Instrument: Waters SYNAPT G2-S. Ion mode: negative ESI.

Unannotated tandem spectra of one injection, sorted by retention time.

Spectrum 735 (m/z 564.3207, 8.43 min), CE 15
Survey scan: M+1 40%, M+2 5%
85.031	71
112.982	85
112.989	62
116.931	76
122.903	67
153.016	80
167.105	67
192.933	125
196.866	85
232.827	80
245.111	67
245.822	112
250.866	120
270.012	143
276.887	152
279.231	999
280.235	227
290.827	71
296.968	80
311.170	178
320.859	85
361.125	76
364.133	62
381.067	174
391.750	112
392.231	94
423.979	107
431.258	98
504.299	103
505.306	112
508.166	94
520.194	71

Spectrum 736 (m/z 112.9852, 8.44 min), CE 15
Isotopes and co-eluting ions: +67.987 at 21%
83.492	460
99.927	999
104.494	222

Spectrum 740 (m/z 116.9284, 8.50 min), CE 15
99.926	999
100.122	79
101.924	134
101.930	143
114.917	195
116.926	315

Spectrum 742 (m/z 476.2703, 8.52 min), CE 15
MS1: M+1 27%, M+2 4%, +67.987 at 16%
163.003	245
174.956	233
196.902	233
206.897	552
207.944	233
214.060	294
225.116	245
262.830	221
265.150	294
272.879	184
276.842	564
279.222	236
279.229	999
280.234	632
280.242	598
281.980	282
281.994	270
282.155	245
339.084	196
340.834	196
388.200	196
416.442	196
423.336	577
430.298	184
443.675	405
458.730	331
476.271	380

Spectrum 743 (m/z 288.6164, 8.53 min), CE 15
79.956	999
96.962	327
100.930	344
121.846	310
154.051	428
182.910	293
183.045	327
199.853	362
219.043	310
226.873	276

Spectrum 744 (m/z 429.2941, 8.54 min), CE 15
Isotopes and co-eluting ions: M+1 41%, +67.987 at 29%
99.924	462
102.931	588
144.907	333
180.106	744
187.952	333
230.832	470
232.827	999
243.986	294
263.047	372
271.862	313
295.148	294
300.811	372
308.789	490
373.158	333
396.246	313

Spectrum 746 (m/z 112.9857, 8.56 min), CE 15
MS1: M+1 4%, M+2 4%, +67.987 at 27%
56.087	507
75.068	615
88.028	246
89.879	261
92.965	415
97.097	645
99.080	364
99.927	999
112.985	292

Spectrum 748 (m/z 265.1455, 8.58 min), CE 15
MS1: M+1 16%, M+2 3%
96.959	557
98.958	154
130.994	144
154.905	144
206.020	144
262.221	154
265.144	999

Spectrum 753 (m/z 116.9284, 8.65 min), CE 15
74.820	153
99.925	999
116.930	246

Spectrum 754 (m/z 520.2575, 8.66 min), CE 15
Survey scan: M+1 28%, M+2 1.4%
68.996	504
112.987	304
152.995	999
176.108	235
180.974	313
186.872	252
190.991	130
199.848	174
228.038	304
255.238	391
259.077	165
305.217	130
368.785	295
378.229	191
424.154	191
452.271	139
457.072	295
459.145	122
482.974	209

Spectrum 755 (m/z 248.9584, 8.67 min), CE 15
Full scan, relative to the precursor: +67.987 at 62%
69.904	999
116.930	680
119.053	592
144.971	935
173.081	872
232.830	489

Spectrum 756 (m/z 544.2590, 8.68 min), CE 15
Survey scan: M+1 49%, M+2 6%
78.960	703
102.949	426
129.091	592
145.941	407
152.996	999
187.001	333
190.930	278
234.825	574
242.179	370
252.837	666
261.056	351
317.124	259
331.135	259
340.790	314
391.285	518
418.805	278
446.788	333
457.235	351
529.707	296
529.731	296
530.701	611
